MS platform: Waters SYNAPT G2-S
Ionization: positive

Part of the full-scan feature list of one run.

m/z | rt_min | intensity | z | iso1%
1169.143 | 6.25 | 3.7e3 | 2 | 91
1182.026 | 6.27 | 7.0e3 | - | -
202.122 | 6.27 | 6.4e3 | - | -
1166.381 | 6.27 | 6.2e3 | - | -
1169.892 | 6.27 | 4.4e3 | - | -
1040.068 | 6.27 | 2.2e3 | - | -
1170.637 | 6.28 | 3.5e3 | - | -
1101.073 | 6.30 | 7.9e3 | - | -
1182.152 | 6.30 | 1.2e3 | - | -
1181.517 | 6.32 | 8.3e3 | - | -
984.854 | 6.32 | 7.0e3 | - | -
1169.447 | 6.32 | 5.6e3 | 2 | 134
1050.692 | 6.32 | 2.0e3 | - | -
933.256 | 6.32 | 1.3e3 | - | -
935.656 | 6.35 | 1.2e3 | - | -
1040.295 | 6.37 | 8.8e3 | 2 | 95
1100.953 | 6.37 | 7.1e3 | - | -
1098.011 | 6.37 | 6.4e3 | - | -
1101.296 | 6.37 | 6.2e3 | - | -
1039.287 | 6.37 | 3.7e3 | - | -
985.746 | 6.37 | 2.6e3 | - | -
1036.616 | 6.39 | 8.5e3 | - | -
985.543 | 6.39 | 2.8e3 | - | -
982.175 | 6.39 | 2.2e3 | - | -
936.613 | 6.39 | 1.5e3 | - | -
982.327 | 6.39 | 1.1e3 | - | -
237.148 | 6.40 | 8.7e3 | - | -
982.429 | 6.40 | 7.6e3 | - | -
1101.782 | 6.40 | 3.7e3 | - | -
1100.482 | 6.40 | 3.1e3 | - | -
1100.580 | 6.40 | 1.8e3 | - | -
1166.010 | 6.40 | 1.8e3 | - | -
995.280 | 6.40 | 1.2e3 | - | -
1169.330 | 6.42 | 2.7e3 | - | -
1040.123 | 6.42 | 2.2e3 | - | -
1098.070 | 6.42 | 1.6e3 | - | -
1040.733 | 6.42 | 1.5e3 | - | -
1181.725 | 6.42 | 1.4e3 | - | -
1040.676 | 6.44 | 2.7e3 | - | -
1100.894 | 6.44 | 1.4e3 | - | -
1050.355 | 6.44 | 9.5e2 | - | -
1039.343 | 6.46 | 7.3e3 | 3 | 172
1181.521 | 6.46 | 6.3e3 | - | -
1039.835 | 6.46 | 6.3e3 | 3 | 152
1097.777 | 6.46 | 2.4e3 | - | -
1169.576 | 6.46 | 2.2e3 | 1 | 93
1097.542 | 6.48 | 2.2e3 | - | -
982.115 | 6.48 | 2.0e3 | - | -
1036.561 | 6.48 | 1.4e3 | - | -
933.207 | 6.48 | 1.1e3 | - | -
1100.543 | 6.50 | 8.9e3 | - | -
1170.385 | 6.50 | 8.7e3 | - | -
1101.129 | 6.50 | 8.6e3 | - | -
1036.677 | 6.50 | 8.4e3 | - | -
1101.894 | 6.50 | 8.0e3 | - | -
1169.010 | 6.50 | 6.2e3 | - | -
1039.243 | 6.50 | 6.0e3 | - | -
1112.659 | 6.50 | 5.0e3 | - | -
1112.084 | 6.50 | 4.8e3 | 3 | 120
1170.880 | 6.50 | 4.4e3 | - | -
1166.063 | 6.52 | 1.6e3 | - | -
985.646 | 6.54 | 2.4e3 | - | -
985.486 | 6.54 | 2.1e3 | - | -
982.015 | 6.54 | 1.1e3 | - | -
985.588 | 6.55 | 8.6e3 | - | -
1100.775 | 6.55 | 8.2e3 | - | -
257.157 | 6.55 | 8.1e3 | - | -
982.221 | 6.55 | 7.4e3 | - | -
1100.416 | 6.55 | 7.0e3 | - | -
1100.711 | 6.55 | 7.0e3 | - | -
1101.952 | 6.55 | 5.9e3 | - | -
1101.067 | 6.55 | 5.7e3 | - | -
985.696 | 6.55 | 5.0e3 | - | -
1170.141 | 6.55 | 4.0e3 | - | -
274.184 | 6.55 | 3.8e3 | - | -
1097.830 | 6.57 | 7.0e3 | - | -
1097.961 | 6.57 | 6.1e3 | - | -
1100.180 | 6.57 | 5.2e3 | - | -
1040.457 | 6.57 | 4.2e3 | - | -
1170.445 | 6.57 | 1.6e3 | - | -
1178.282 | 6.57 | 7.0e2 | - | -
553.294 | 6.59 | 7.6e3 | - | -
1097.488 | 6.59 | 1.9e3 | - | -
1169.769 | 6.59 | 9.3e2 | - | -
1036.899 | 6.60 | 2.1e3 | - | -
1166.704 | 6.60 | 1.5e3 | - | -
1097.947 | 6.60 | 1.5e3 | - | -
985.430 | 6.60 | 1.2e3 | - | -
1050.685 | 6.60 | 1.2e3 | - | -
1182.014 | 6.60 | 8.7e2 | - | -
982.391 | 6.60 | 7.5e2 | - | -
1036.956 | 6.62 | 1.9e3 | - | -
1169.146 | 6.62 | 1.6e3 | - | -
1098.012 | 6.62 | 1.2e3 | - | -
1102.012 | 6.62 | 8.8e2 | - | -
982.434 | 6.64 | 1.5e3 | - | -
1100.486 | 6.64 | 1.5e3 | - | -
1100.664 | 6.64 | 1.3e3 | - | -
1169.566 | 6.66 | 1.4e3 | - | -
1166.072 | 6.66 | 1.3e3 | - | -
1170.704 | 6.66 | 1.2e3 | - | -
1112.375 | 6.67 | 3.9e3 | - | -
1101.549 | 6.67 | 1.7e3 | - | -
1040.679 | 6.67 | 1.0e3 | - | -
1040.508 | 6.69 | 2.6e3 | - | -
982.119 | 6.69 | 1.6e3 | - | -
995.336 | 6.69 | 1.5e3 | - | -
985.639 | 6.69 | 1.4e3 | - | -
1169.836 | 6.69 | 1.4e3 | - | -
1170.117 | 6.71 | 1.9e3 | - | -
1181.837 | 6.71 | 1.6e3 | - | -
985.852 | 6.71 | 1.3e3 | - | -
1166.502 | 6.71 | 7.7e2 | - | -
332.152 | 6.72 | 3.1e3 | - | -
1036.845 | 6.72 | 2.1e3 | - | -
165.128 | 6.75 | 2.2e3 | - | -
1112.306 | 6.75 | 2.1e3 | - | -
250.178 | 6.75 | 1.4e3 | - | -
1101.321 | 6.77 | 1.2e3 | - | -
984.834 | 6.77 | 7.1e2 | - | -
985.586 | 6.79 | 1.4e3 | - | -
985.800 | 6.79 | 1.4e3 | - | -
1169.251 | 6.79 | 7.0e2 | - | -
555.309 | 6.80 | 5.1e3 | - | -
1112.191 | 6.80 | 1.2e3 | - | -
1039.562 | 6.80 | 1.2e3 | - | -
237.148 | 6.80 | 1.1e3 | - | -
1037.013 | 6.80 | 9.6e2 | - | -
1101.776 | 6.82 | 1.9e3 | - | -
1039.511 | 6.82 | 1.7e3 | - | -
1039.790 | 6.82 | 1.4e3 | - | -
1169.637 | 6.82 | 1.0e3 | - | -
1112.547 | 6.84 | 9.4e2 | - | -
1036.670 | 6.86 | 1.6e3 | - | -
1101.655 | 6.86 | 1.5e3 | - | -
1100.771 | 6.86 | 9.4e2 | - | -
1097.904 | 6.87 | 8.3e2 | - | -
1169.063 | 6.87 | 8.2e2 | - | -
1036.906 | 6.89 | 1.4e3 | - | -
1040.571 | 6.89 | 1.1e3 | - | -
1170.251 | 6.92 | 8.2e2 | - | -
1101.432 | 6.96 | 7.6e2 | - | -
384.116 | 6.98 | 3.4e3 | 1 | 20
390.133 | 6.98 | 1.0e3 | - | -
308.207 | 6.98 | 8.6e2 | - | -
179.143 | 6.99 | 8.1e3 | 1 | 12
221.152 | 6.99 | 5.0e3 | - | -
368.150 | 6.99 | 4.9e3 | - | -
1039.451 | 6.99 | 6.0e2 | - | -
444.148 | 6.99 | 5.7e2 | - | -
1120.911 | 6.99 | 4.9e2 | - | -
1112.248 | 6.99 | 3.9e2 | - | -
218.155 | 7.02 | 7.4e2 | - | -
1170.079 | 7.02 | 6.4e2 | - | -
1170.337 | 7.06 | 6.7e2 | - | -
1181.834 | 7.07 | 8.3e2 | - | -
1181.766 | 7.07 | 5.1e2 | - | -
1101.300 | 7.09 | 5.6e2 | - | -
1112.306 | 7.09 | 4.8e2 | - | -
1069.556 | 7.11 | 2.4e3 | 1 | 60
219.138 | 7.11 | 1.1e3 | - | -
330.174 | 7.11 | 6.1e2 | - | -
423.236 | 7.19 | 8.4e2 | - | -
139.988 | 7.19 | 4.0e2 | - | -
974.494 | 7.21 | 1.9e3 | 1 | 46
460.193 | 7.23 | 1.2e3 | - | -
439.208 | 7.23 | 4.0e2 | - | -
1040.233 | 7.24 | 6.0e2 | - | -
220.919 | 7.26 | 4.4e2 | - | -
1039.450 | 7.26 | 4.1e2 | - | -
1166.259 | 7.29 | 4.0e2 | - | -
769.303 | 7.32 | 5.1e2 | - | -
357.207 | 7.34 | 1.7e3 | - | -
336.252 | 7.36 | 5.0e2 | - | -
119.086 | 7.41 | 3.0e3 | - | -
439.199 | 7.41 | 5.2e2 | - | -
279.233 | 7.41 | 4.4e2 | - | -
133.064 | 7.41 | 3.8e2 | - | -
186.186 | 7.43 | 8.6e2 | - | -
351.256 | 7.50 | 5.2e2 | - | -
268.264 | 7.53 | 7.5e3 | - | -
371.326 | 7.53 | 3.3e3 | - | -
329.316 | 7.53 | 2.2e3 | - | -
337.235 | 7.53 | 1.3e3 | - | -
353.207 | 7.53 | 4.9e2 | - | -
323.162 | 7.56 | 6.3e2 | - | -
364.319 | 7.56 | 5.0e2 | - | -
248.912 | 7.56 | 3.8e2 | - | -
307.188 | 7.58 | 1.9e3 | 1 | 23
435.199 | 7.59 | 1.7e3 | - | -
346.310 | 7.59 | 1.5e3 | - | -
341.194 | 7.59 | 4.5e2 | - | -
229.086 | 7.61 | 1.2e3 | - | -
350.254 | 7.63 | 1.8e3 | - | -
175.133 | 7.64 | 7.7e3 | - | -
103.076 | 7.64 | 6.3e3 | - | -
359.240 | 7.64 | 2.1e3 | - | -
518.323 | 7.64 | 2.0e3 | - | -
375.214 | 7.64 | 1.7e3 | - | -
812.450 | 7.66 | 4.7e2 | - | -
334.234 | 7.70 | 4.8e2 | - | -
277.217 | 7.71 | 3.8e2 | - | -
732.546 | 7.73 | 6.1e2 | - | -
374.326 | 7.75 | 3.0e3 | - | -
823.312 | 7.76 | 4.0e3 | 1 | 46
242.285 | 7.76 | 8.4e2 | - | -
293.209 | 7.76 | 4.1e2 | - | -
341.123 | 7.76 | 3.9e2 | - | -
103.956 | 7.76 | 3.8e2 | - | -
839.289 | 7.78 | 3.2e3 | - | -
818.357 | 7.78 | 2.6e3 | - | -
341.118 | 7.78 | 3.9e2 | - | -
272.294 | 7.80 | 7.9e2 | - | -
413.136 | 7.83 | 6.6e2 | - | -
565.390 | 7.83 | 4.5e2 | - | -
462.289 | 7.84 | 3.8e2 | - | -
568.339 | 7.90 | 1.5e3 | - | -
355.284 | 7.90 | 9.0e2 | - | -
347.124 | 7.90 | 6.8e2 | - | -
263.238 | 7.90 | 3.9e2 | - | -
337.273 | 7.93 | 1.6e3 | - | -
790.586 | 7.93 | 5.8e2 | - | -
516.241 | 7.93 | 4.1e2 | - | -
289.155 | 7.95 | 3.7e3 | - | -
184.074 | 7.95 | 6.2e2 | - | -
376.357 | 7.95 | 4.1e2 | - | -
194.118 | 7.96 | 5.1e2 | - | -
235.168 | 7.96 | 5.0e2 | - | -
279.230 | 7.96 | 3.8e2 | - | -
314.283 | 7.98 | 1.3e3 | - | -
388.342 | 7.98 | 5.7e2 | - | -
279.234 | 7.98 | 5.6e2 | - | -
263.199 | 7.98 | 4.1e2 | - | -
287.199 | 8.00 | 3.9e2 | - | -
374.341 | 8.02 | 8.1e2 | - | -
354.284 | 8.02 | 4.3e2 | - | -
397.162 | 8.05 | 4.7e2 | - | -
296.295 | 8.07 | 3.5e3 | - | -
212.237 | 8.07 | 1.7e3 | - | -
119.086 | 8.07 | 1.1e3 | - | -
413.136 | 8.07 | 9.0e2 | 1 | 28
282.278 | 8.07 | 6.1e2 | - | -
544.455 | 8.07 | 5.0e2 | - | -
322.271 | 8.07 | 4.9e2 | - | -
812.440 | 8.10 | 8.3e2 | 1 | 59
357.170 | 8.10 | 8.1e2 | - | -
325.213 | 8.10 | 7.5e2 | - | -
381.109 | 8.11 | 3.2e3 | 1 | 27
163.076 | 8.11 | 1.5e3 | - | -
105.034 | 8.11 | 9.0e2 | - | -
649.407 | 8.11 | 5.0e2 | - | -
561.229 | 8.13 | 1.6e3 | - | -
335.219 | 8.13 | 1.5e3 | - | -
577.204 | 8.13 | 1.3e3 | - | -
609.377 | 8.13 | 1.1e3 | - | -
608.400 | 8.13 | 8.7e2 | - | -
602.434 | 8.13 | 7.7e2 | - | -
351.193 | 8.13 | 7.2e2 | - | -
616.463 | 8.13 | 6.6e2 | - | -
314.342 | 8.15 | 2.6e3 | - | -
528.410 | 8.15 | 2.2e3 | - | -
269.209 | 8.15 | 1.6e3 | - | -
672.412 | 8.15 | 8.0e2 | - | -
565.350 | 8.15 | 7.9e2 | 2 | 72
437.206 | 8.16 | 7.3e3 | - | -
299.162 | 8.16 | 5.1e3 | - | -
484.383 | 8.16 | 3.2e3 | - | -
440.358 | 8.16 | 2.4e3 | - | -
379.305 | 8.16 | 2.3e3 | - | -
820.562 | 8.16 | 1.2e3 | 1 | 45
313.273 | 8.16 | 8.0e2 | - | -
864.589 | 8.16 | 6.0e2 | 1 | 44
521.326 | 8.16 | 4.6e2 | - | -
555.292 | 8.16 | 4.5e2 | - | -
688.483 | 8.18 | 8.6e3 | 1 | 35
505.183 | 8.18 | 8.5e3 | 1 | 23
732.509 | 8.18 | 5.4e3 | 1 | 35
776.537 | 8.18 | 2.8e3 | 1 | 39
484.254 | 8.18 | 2.7e3 | - | -
429.282 | 8.18 | 2.0e3 | - | -
709.412 | 8.18 | 1.2e3 | 1 | 39
225.112 | 8.18 | 8.9e2 | - | -
628.432 | 8.18 | 7.6e2 | 1 | 25
445.259 | 8.18 | 6.7e2 | - | -
473.308 | 8.20 | 8.0e3 | 1 | 26
227.201 | 8.20 | 5.0e3 | 1 | 17
395.206 | 8.20 | 4.5e3 | - | -
489.283 | 8.20 | 2.8e3 | 1 | 32
283.263 | 8.20 | 2.4e3 | - | -
451.326 | 8.20 | 2.0e3 | 1 | 27
665.386 | 8.20 | 1.6e3 | 1 | 29
400.343 | 8.20 | 1.0e3 | - | -
467.228 | 8.20 | 9.4e2 | - | -
753.438 | 8.20 | 7.8e2 | 1 | 31
693.437 | 8.20 | 7.3e2 | 1 | 43
532.384 | 8.20 | 6.9e2 | - | -
671.454 | 8.20 | 6.2e2 | 1 | 37
468.353 | 8.20 | 4.4e2 | - | -
469.185 | 8.20 | 4.1e2 | - | -
495.352 | 8.22 | 8.8e3 | - | -
533.308 | 8.22 | 7.2e3 | 1 | 5
512.378 | 8.22 | 3.8e3 | 1 | 35
621.361 | 8.22 | 2.6e3 | 1 | 38
522.355 | 8.22 | 2.1e3 | - | -
534.309 | 8.22 | 1.7e3 | - | -
649.413 | 8.22 | 1.4e3 | 1 | 31
962.410 | 8.22 | 7.4e2 | 1 | 71
561.360 | 8.23 | 7.5e3 | 1 | 33
539.378 | 8.23 | 7.3e3 | 1 | 32
577.334 | 8.23 | 4.5e3 | 1 | 31
286.311 | 8.23 | 3.3e3 | 1 | 14
583.405 | 8.23 | 3.2e3 | 1 | 41
605.386 | 8.23 | 2.3e3 | 1 | 48
627.431 | 8.23 | 1.4e3 | - | -
277.216 | 8.23 | 7.8e2 | - | -
978.390 | 8.23 | 4.4e2 | 1 | 72
270.315 | 8.25 | 4.6e2 | - | -
255.232 | 8.25 | 4.4e2 | - | -
301.141 | 8.28 | 6.8e3 | - | -
372.347 | 8.28 | 5.9e3 | 1 | 22
400.341 | 8.28 | 1.7e3 | 1 | 32
149.024 | 8.28 | 9.0e2 | - | -
355.284 | 8.28 | 6.5e2 | - | -
317.115 | 8.28 | 6.4e2 | - | -
574.300 | 8.30 | 5.0e2 | - | -
304.300 | 8.32 | 1.3e3 | - | -
320.256 | 8.32 | 1.1e3 | - | -
428.372 | 8.34 | 1.3e3 | 1 | 29
504.343 | 8.36 | 1.8e3 | - | -
240.269 | 8.36 | 7.9e2 | - | -
561.363 | 8.36 | 6.3e2 | - | -
544.457 | 8.36 | 6.1e2 | - | -
378.260 | 8.38 | 8.6e2 | - | -
349.234 | 8.38 | 3.9e2 | - | -
549.412 | 8.40 | 1.5e3 | 1 | 44
702.500 | 8.40 | 1.5e3 | - | -
505.185 | 8.40 | 5.2e2 | - | -
319.224 | 8.40 | 4.7e2 | - | -
365.207 | 8.40 | 3.8e2 | - | -
614.447 | 8.42 | 2.5e3 | - | -
416.373 | 8.42 | 1.9e3 | 1 | 27
658.473 | 8.42 | 1.8e3 | - | -
570.420 | 8.43 | 3.8e3 | 1 | 25
358.368 | 8.43 | 3.2e3 | - | -
227.201 | 8.45 | 4.7e3 | 1 | 18
526.394 | 8.45 | 2.5e3 | 1 | 29
482.366 | 8.45 | 2.0e3 | - | -
556.442 | 8.45 | 5.8e2 | - | -
512.413 | 8.45 | 5.7e2 | 1 | 33
628.428 | 8.45 | 4.1e2 | - | -
508.376 | 8.47 | 3.7e3 | - | -
283.224 | 8.47 | 2.3e3 | - | -
355.245 | 8.47 | 2.1e3 | - | -
399.272 | 8.47 | 8.1e2 | - | -
498.400 | 8.47 | 5.6e2 | - | -
228.203 | 8.47 | 5.2e2 | - | -
314.341 | 8.47 | 4.8e2 | - | -
810.561 | 8.47 | 4.3e2 | - | -
597.083 | 8.48 | 4.0e3 | - | -
592.127 | 8.48 | 2.3e3 | - | -
722.504 | 8.48 | 1.4e3 | - | -
369.383 | 8.48 | 1.3e3 | - | -
510.356 | 8.48 | 8.0e2 | - | -
327.252 | 8.48 | 7.7e2 | - | -
766.527 | 8.48 | 6.7e2 | - | -
730.493 | 8.48 | 6.3e2 | - | -
533.304 | 8.48 | 3.8e2 | - | -
634.451 | 8.50 | 2.3e3 | 1 | 42
678.479 | 8.50 | 1.3e3 | 1 | 39
579.293 | 8.50 | 6.6e2 | - | -
686.468 | 8.50 | 5.9e2 | - | -
590.426 | 8.52 | 3.3e3 | 1 | 42
313.214 | 8.52 | 1.8e3 | - | -
642.440 | 8.52 | 6.5e2 | - | -
598.414 | 8.52 | 5.9e2 | 1 | 51
503.374 | 8.52 | 5.7e2 | - | -
291.230 | 8.52 | 5.6e2 | - | -
337.274 | 8.52 | 5.1e2 | 1 | 32
311.127 | 8.52 | 4.8e2 | - | -
529.372 | 8.52 | 4.7e2 | - | -
371.183 | 8.52 | 4.2e2 | - | -
255.212 | 8.52 | 4.1e2 | - | -
546.400 | 8.54 | 3.9e3 | 1 | 35
502.373 | 8.54 | 3.2e3 | 1 | 27
485.347 | 8.54 | 7.5e2 | - | -
608.389 | 8.54 | 4.7e2 | - | -
600.472 | 8.54 | 4.1e2 | - | -
331.224 | 8.55 | 3.4e3 | 1 | 22
458.348 | 8.55 | 1.7e3 | 1 | 28
375.251 | 8.55 | 1.5e3 | 1 | 13
397.295 | 8.55 | 1.3e3 | - | -
441.320 | 8.55 | 1.1e3 | - | -
347.199 | 8.55 | 7.1e2 | - | -
271.154 | 8.55 | 6.9e2 | - | -
227.129 | 8.55 | 6.8e2 | - | -
550.629 | 8.55 | 4.4e2 | - | -
414.322 | 8.55 | 3.9e2 | - | -
566.382 | 8.57 | 3.7e3 | 1 | 33
258.282 | 8.57 | 5.6e2 | - | -
416.373 | 8.57 | 4.7e2 | - | -
